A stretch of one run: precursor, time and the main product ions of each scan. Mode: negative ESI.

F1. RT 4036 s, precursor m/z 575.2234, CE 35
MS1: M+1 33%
strong (>30%): 558.3088 532.1702 458.1333 402.2235 401.3851
medium (5-30%): 542.3992 540.3279 530.6693 529.9113 524.4924 514.0025 498.3804 491.3679 484.5080 483.7902 460.2346 457.4395 448.4328 426.2309 423.4836 414.8445 413.4910 406.4902 382.1852 374.1471 359.3640 304.9899 299.8600

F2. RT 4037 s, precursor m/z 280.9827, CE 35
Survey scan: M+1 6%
strong (>30%): 265.2317 263.2002 237.0552
medium (5-30%): 264.1913 254.0913 239.7838 235.0245 219.2707 217.1277 204.9084 172.1431 151.8373 96.9695
weak (<5%): 131.0777 127.9117 125.1143

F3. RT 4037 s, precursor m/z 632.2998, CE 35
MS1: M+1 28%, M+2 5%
strong (>30%): 273.0910 272.1323
medium (5-30%): 361.3250 360.2416 359.3398 274.0789 255.2032 254.0208 210.1431
weak (<5%): 615.9268 306.0897 211.0837 179.0536

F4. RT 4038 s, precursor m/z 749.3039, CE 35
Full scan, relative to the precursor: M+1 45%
strong (>30%): 507.1390
medium (5-30%): 731.1360 705.4278 489.2878 461.3469 378.1638
weak (<5%): 703.8151 689.7798 671.5037 619.7739 491.0881 473.2499 360.2278 344.1303 231.0986

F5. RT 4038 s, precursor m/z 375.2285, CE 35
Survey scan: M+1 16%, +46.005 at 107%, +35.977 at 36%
strong (>30%): 357.2605 347.2451 330.3077
medium (5-30%): 339.3254 314.3671 312.2188
weak (<5%): 331.3287 298.3042 278.0370 247.2482 232.1671

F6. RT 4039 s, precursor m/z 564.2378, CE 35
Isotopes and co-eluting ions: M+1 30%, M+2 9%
strong (>30%): 547.3537 521.2759 469.4517 402.9657 306.3067 270.1801
medium (5-30%): 545.5984 535.4002 529.3578 519.1428 517.3088 505.3686 503.3403 485.4595 476.2272 438.5234 434.1335 433.5169 427.3037 348.4249 347.0591 329.2164 317.0734 303.2141 272.1364 271.2669 269.1541 202.0886

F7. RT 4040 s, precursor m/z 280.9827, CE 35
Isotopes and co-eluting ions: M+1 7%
strong (>30%): 265.0889 263.1032 237.1344 235.9981 234.9312 204.9118 131.0510
medium (5-30%): 238.8845 208.1039 206.7874 199.0130 192.9603

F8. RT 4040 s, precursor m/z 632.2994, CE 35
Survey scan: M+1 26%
strong (>30%): 273.1160 272.1327
medium (5-30%): 361.2506 360.3135 359.3342 274.2148 255.1989 254.1541 210.1459
weak (<5%): 306.1019 256.2521 178.9785

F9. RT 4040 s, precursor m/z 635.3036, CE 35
strong (>30%): 273.1753 272.0709
medium (5-30%): 589.1837 362.3585 361.4102 360.4036 359.4133 299.0099 274.1999 256.2125 255.1791 254.2871 210.1808
weak (<5%): 617.2144 585.2279 575.6191 505.5648 309.1948 307.3432 274.9683 210.9440

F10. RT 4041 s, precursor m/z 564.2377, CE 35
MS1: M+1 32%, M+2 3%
strong (>30%): 521.2675 469.3019 270.1468
medium (5-30%): 551.1876 547.6123 531.2880 529.3235 521.8808 518.8294 505.2913 493.5559 489.3221 467.3707 451.5026 444.3107 433.1320 431.4084 403.3447 383.1008 367.0752 351.3825 307.2471 304.1494 272.1343 271.0858 269.1193 254.1403 187.1610

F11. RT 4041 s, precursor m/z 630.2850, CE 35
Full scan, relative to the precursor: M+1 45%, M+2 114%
strong (>30%): 610.9909 581.2951 435.0159 272.2464 253.8543
medium (5-30%): 612.5110 596.4026 579.2407 571.3224 545.2825 518.3766 501.3715 497.1783 178.9989

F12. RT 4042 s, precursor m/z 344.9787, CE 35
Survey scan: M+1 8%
strong (>30%): 280.9743

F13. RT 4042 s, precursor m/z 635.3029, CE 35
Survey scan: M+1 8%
strong (>30%): 274.1326 273.1496 272.1501
medium (5-30%): 506.4212 362.2503 361.3642 360.3198 275.1503 255.2500 254.1256
weak (<5%): 617.2853 603.3788 593.4980 575.0665 558.3185 359.1933 299.0790 257.1866 256.1152 211.0632 210.1197 179.0110

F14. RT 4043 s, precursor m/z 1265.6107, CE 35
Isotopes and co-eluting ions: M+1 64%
strong (>30%): 1247.2542 1244.5227 1221.3873 1115.7334 1103.4969 943.3865 647.6736
medium (5-30%): 1095.5038 927.4357 911.8497 891.9958 873.3046 753.3203 657.4830

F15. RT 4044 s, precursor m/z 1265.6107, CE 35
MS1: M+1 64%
strong (>30%): 1106.1066
medium (5-30%): 1240.9307 1026.4581 1006.0215 966.3827 964.6053 633.2427
weak (<5%): 1230.3472 992.7848 905.6890 888.5831 572.5641

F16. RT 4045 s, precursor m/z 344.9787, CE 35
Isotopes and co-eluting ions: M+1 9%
strong (>30%): 280.9905

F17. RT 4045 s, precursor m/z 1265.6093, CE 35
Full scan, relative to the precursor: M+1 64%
strong (>30%): 1235.0110 1220.7817 1069.5515 977.4331 884.7192
medium (5-30%): 1222.1848 873.5901 872.9408 843.5659

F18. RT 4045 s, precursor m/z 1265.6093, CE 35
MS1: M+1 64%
strong (>30%): 1105.8329 1006.1971
medium (5-30%): 1218.4064 954.4059
weak (<5%): 1222.5112 1194.5455 1106.4739 1088.5143 700.4554 582.3032

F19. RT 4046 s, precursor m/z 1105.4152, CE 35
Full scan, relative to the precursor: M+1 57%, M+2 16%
strong (>30%): 1087.3936 1057.4836 909.3959
medium (5-30%): 1086.7791 1069.5171 1068.8979 1051.5088 1039.3400 1009.3625 963.3599 945.3726 929.4238 891.4761 861.5286 725.4158 713.3485
weak (<5%): 923.4325 915.5227 911.5073 908.7787 905.4559 893.4579 771.3722 715.6129 712.2915

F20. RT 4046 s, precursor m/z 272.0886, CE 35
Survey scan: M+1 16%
strong (>30%): 254.0510
medium (5-30%): 210.1328 179.0457 142.9460 127.9446
weak (<5%): 228.1974 197.0361 185.0228 146.0870

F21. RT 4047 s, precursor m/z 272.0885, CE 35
strong (>30%): 254.1951
medium (5-30%): 210.1676 179.0910 143.0317 127.9941
weak (<5%): 228.2044 197.0558 146.0181

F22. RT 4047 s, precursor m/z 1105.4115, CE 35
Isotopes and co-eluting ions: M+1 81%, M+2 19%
strong (>30%): 1087.3364 1057.4679
medium (5-30%): 1069.3322 1039.4872 963.3541 923.3333 909.4907 908.8527 891.5244 861.3184 725.4402
weak (<5%): 1009.4385 929.0944 911.4137 905.5577 893.4076 875.4764 767.2532 733.3588 713.4576 712.3124

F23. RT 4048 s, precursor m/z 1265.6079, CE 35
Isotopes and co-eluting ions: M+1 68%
strong (>30%): 1107.1282 1106.1161
medium (5-30%): 1249.7814 1213.2458 1201.8064 1144.8995 1125.0186 1006.0366 920.1451
weak (<5%): 656.4039

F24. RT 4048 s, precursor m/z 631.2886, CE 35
strong (>30%): 556.4490 468.1706 412.2267 272.3002

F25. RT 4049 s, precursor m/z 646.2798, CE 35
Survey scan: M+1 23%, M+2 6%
strong (>30%): 618.4326 611.9070 528.3650 414.2149 391.2682 373.4540 306.1161 287.9564 272.0162 254.0868
medium (5-30%): 628.3766 610.4912 550.2303 541.4658 532.1105 516.6677 489.1847 484.3370 475.2580 456.4835 441.0729 402.2095 396.4525 372.8517 341.4035 303.2766 273.1681 214.9123

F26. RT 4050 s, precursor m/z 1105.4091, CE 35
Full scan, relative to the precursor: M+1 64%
strong (>30%): 1088.3945 1058.3918
medium (5-30%): 1087.4104 1070.4651 1057.6284 1040.2847 964.4246 910.4257 909.2415
weak (<5%): 1069.5299 1010.5006 963.3560 946.5007 945.3921 930.5439 929.5121 924.3159 916.4891 892.4615 891.6071 876.5707 862.5135 861.3247 768.3368 767.2587 726.4073 725.3658 714.3895

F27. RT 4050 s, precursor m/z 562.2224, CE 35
strong (>30%): 544.4631 500.5453 269.0638
medium (5-30%): 540.4018 528.3980 526.4328 518.2702 510.5424 502.4529 484.3110 482.3386 467.5417 431.0705 418.3312 399.1982 370.2658 320.1737 301.2280 259.9872 256.9234 196.9643
weak (<5%): 465.3186 462.1899 442.7667 437.1779 413.7305 409.3002 358.1633

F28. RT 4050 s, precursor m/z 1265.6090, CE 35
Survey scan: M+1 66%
strong (>30%): 1249.5569 1147.0530 1123.3521 1107.1523 1085.4869 679.8782 646.2557
medium (5-30%): 1181.3696 1117.5470 1106.1769 1007.2148 947.7251 785.1681 751.3453 671.2300 601.5468 555.2473 470.1563

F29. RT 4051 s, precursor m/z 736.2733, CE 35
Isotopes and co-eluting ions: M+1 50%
strong (>30%): 718.2811 692.3461 660.3571 560.3488
medium (5-30%): 704.1855 574.4021 542.2418
weak (<5%): 686.3016 674.4078 657.9196 600.4564 434.2133

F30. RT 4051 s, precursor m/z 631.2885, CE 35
strong (>30%): 613.2432 597.2540 589.5432 271.2065

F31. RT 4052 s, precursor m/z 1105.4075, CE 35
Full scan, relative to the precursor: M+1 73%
strong (>30%): 1088.4233 1087.3513 1058.4568 1057.3877
medium (5-30%): 1070.4429 1069.6289 1040.4457 1039.4370 964.3187 963.3912 929.3564 912.5206 911.4137 910.3495 909.3293 908.3473 892.3663 891.5159 861.3726 726.3503 725.4343 713.5321
weak (<5%): 946.3322 930.3142 924.4149 923.5798 890.6924 862.5665

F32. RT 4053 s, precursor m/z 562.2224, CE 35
strong (>30%): 544.3564 268.9977
medium (5-30%): 528.3011 526.4100 522.3006 518.3943 517.6983 505.4709 501.4733 500.5245 498.1108 486.6734 484.2443 482.4987 475.3265 466.3585 465.3046 462.5463 444.3128 443.1212 433.0919 431.2969 413.3541 401.0681 365.1815 311.3546
weak (<5%): 353.3044 254.0390

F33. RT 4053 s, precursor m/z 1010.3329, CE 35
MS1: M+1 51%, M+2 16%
strong (>30%): 768.3372
medium (5-30%): 992.4843 966.4550 750.2955 734.3599 716.2993 639.2567
weak (<5%): 991.8082 948.1779 876.5529 684.3286 672.1155

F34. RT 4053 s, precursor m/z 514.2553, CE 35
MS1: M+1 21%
strong (>30%): 496.2952 470.3836
medium (5-30%): 452.4276 318.2135
weak (<5%): 274.1848

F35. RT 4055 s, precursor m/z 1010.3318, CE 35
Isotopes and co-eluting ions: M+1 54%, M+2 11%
strong (>30%): 768.2086
medium (5-30%): 992.3330 966.4287 750.2944 734.2606 716.2251 639.2202
weak (<5%): 948.3943

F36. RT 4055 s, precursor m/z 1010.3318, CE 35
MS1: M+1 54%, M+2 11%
strong (>30%): 769.2203 768.2378
medium (5-30%): 993.3428 992.2711 967.4906 966.3577 751.2333 750.2717 734.2747 716.2046 639.3648
weak (<5%): 949.3159 914.5184 735.3775 733.1486 732.3460 717.3586 672.2913 606.3623

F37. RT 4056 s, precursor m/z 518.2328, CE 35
strong (>30%): 484.3638
medium (5-30%): 466.3940 409.3365
weak (<5%): 500.2267 441.3864 440.3082 397.2275 365.3101

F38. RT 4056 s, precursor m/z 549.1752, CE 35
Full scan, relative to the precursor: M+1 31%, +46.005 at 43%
strong (>30%): 369.0745 355.1877 325.2334
medium (5-30%): 505.5710 411.2545 373.2360 310.1323 294.1423 270.1963 192.9852 191.9721 178.9748 174.9548 160.9420
weak (<5%): 531.1152 513.7554 502.4751 435.0925 427.6666 360.6550 343.2343 341.0388 297.2119 295.1274 278.1359 255.0305 219.0349 178.0091

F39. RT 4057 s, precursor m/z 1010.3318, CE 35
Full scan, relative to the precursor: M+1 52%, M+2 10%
strong (>30%): 768.2771
medium (5-30%): 993.2548 992.3014 967.4445 966.4871 769.3388 750.2320 734.2644 716.3206 639.2341
weak (<5%): 932.4263 751.3001 605.1835

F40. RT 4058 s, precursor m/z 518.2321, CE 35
strong (>30%): 484.2828
weak (<5%): 500.2950 482.0824 466.4581 443.2712 441.3423 440.4567 409.2342 397.2834 358.3522

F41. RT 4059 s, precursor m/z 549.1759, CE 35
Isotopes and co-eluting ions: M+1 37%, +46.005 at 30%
strong (>30%): 369.1828 355.2084 325.2209 193.0094 179.0896
medium (5-30%): 411.2102 391.2589 373.2944 357.4197 341.2708 310.2596 295.2568 294.2175 293.1442 278.2358 270.3130 255.1545 192.2255 178.0529 174.8322 160.9321
weak (<5%): 517.4351 467.3792 435.3185 397.2622 340.1843 234.9317 218.9892

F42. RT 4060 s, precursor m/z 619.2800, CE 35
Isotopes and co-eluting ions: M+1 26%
strong (>30%): 575.1736 377.2113 359.2059 325.2374
medium (5-30%): 601.2853 585.6086 573.6921 567.4977 544.3532 541.2225 530.5413 523.4203 498.0660 491.2572 479.1890 453.5037 395.4125 385.2593 343.3510 313.2228 307.3182 297.0551 283.0946
weak (<5%): 419.3060 309.1951 213.0714 197.1418 180.0574

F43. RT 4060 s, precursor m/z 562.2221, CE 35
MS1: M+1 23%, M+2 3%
strong (>30%): 306.1883 270.1859 269.1245
medium (5-30%): 546.4482 520.3720 519.1964 510.1237 467.2827 446.4972 444.1266 432.2880 431.3925 401.9210 312.1193 304.1839 293.1414 288.0494 272.2491 253.9509
weak (<5%): 528.4157 518.1817 502.7725 493.0240 484.3739 409.4188 391.2338 384.2773 369.2341

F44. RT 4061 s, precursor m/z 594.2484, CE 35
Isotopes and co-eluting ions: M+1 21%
strong (>30%): 576.3203 550.3237 518.3757 344.2368 321.3221 310.1707 272.1783 239.2256
medium (5-30%): 575.2984 562.5016 532.5229 531.5477 506.3217 498.3761 484.0684 478.5304 476.0453 423.3174 391.4069 387.9523 354.0098 349.1340 292.1570 287.2603 270.2594 266.2170 248.1663 235.0826

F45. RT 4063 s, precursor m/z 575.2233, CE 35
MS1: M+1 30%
strong (>30%): 457.1757
medium (5-30%): 557.1620 531.2449 513.4064 503.3408 453.2816 439.1949 413.4207 401.2646 385.3661
weak (<5%): 527.4332 443.3658 425.4324 403.3416 381.4203 369.3472 331.1808

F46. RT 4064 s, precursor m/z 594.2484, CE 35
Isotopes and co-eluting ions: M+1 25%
strong (>30%): 576.2674 562.3083 558.3557 550.2869 497.8644 354.1984 344.1530 336.3028 321.2276 310.1645 287.2118 272.1226 239.2386
medium (5-30%): 577.6038 547.9136 541.8549 524.4149 518.4246 516.5573 507.0703 504.1960 501.3820 431.2403 406.2675 388.3359 306.1351 304.0875 235.2885

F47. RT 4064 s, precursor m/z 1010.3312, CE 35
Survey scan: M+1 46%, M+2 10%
strong (>30%): 770.2576 769.3215 768.2845
medium (5-30%): 994.2180 993.3705 968.5452 967.5013 934.3225 752.3076 751.2845 750.3350 736.2837 735.3018 734.2436 718.1661 605.3413
weak (<5%): 977.6570 976.5520 949.2607 932.1890 799.4370 716.2347 692.5273 640.7134 639.1773 539.1396 538.2960 520.0560

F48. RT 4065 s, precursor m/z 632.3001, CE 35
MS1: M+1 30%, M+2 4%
strong (>30%): 272.1816
medium (5-30%): 359.2808 254.0378
weak (<5%): 614.1109 210.0770 179.1208

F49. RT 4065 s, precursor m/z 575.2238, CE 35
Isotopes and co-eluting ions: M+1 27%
strong (>30%): 457.2512
medium (5-30%): 557.1271 531.3876 513.3978 439.2042 413.2556 401.1434
weak (<5%): 529.1812 503.4091 469.2942 453.3237 369.3224 339.0904

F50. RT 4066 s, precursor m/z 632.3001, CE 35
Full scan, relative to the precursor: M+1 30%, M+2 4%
strong (>30%): 272.0865
medium (5-30%): 360.3355 359.2435 273.1305 254.1043 210.1742
weak (<5%): 306.1360

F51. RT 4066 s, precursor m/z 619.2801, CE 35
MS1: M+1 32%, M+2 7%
strong (>30%): 576.2284 378.2307 377.1910 360.1798 359.1257 325.1204
medium (5-30%): 602.5740 601.7482 586.3417 585.2781 575.2426 542.3513 541.4267 524.4300 523.3964 453.2456 343.2897 326.1758 198.0763
weak (<5%): 567.3434 552.4415 411.1317 409.3521 396.1567 341.1271 310.7917 180.1471 178.9654

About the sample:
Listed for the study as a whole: Petroselinum crispum, blank sample
Mass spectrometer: LTQ-FT (Thermo Fisher Scientific)
Sample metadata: treatment: cultivation shelf grown; cultivar: Paramount; tissue: root; organism: Petroselinum crispum
Data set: LC-MS analysis of parsley
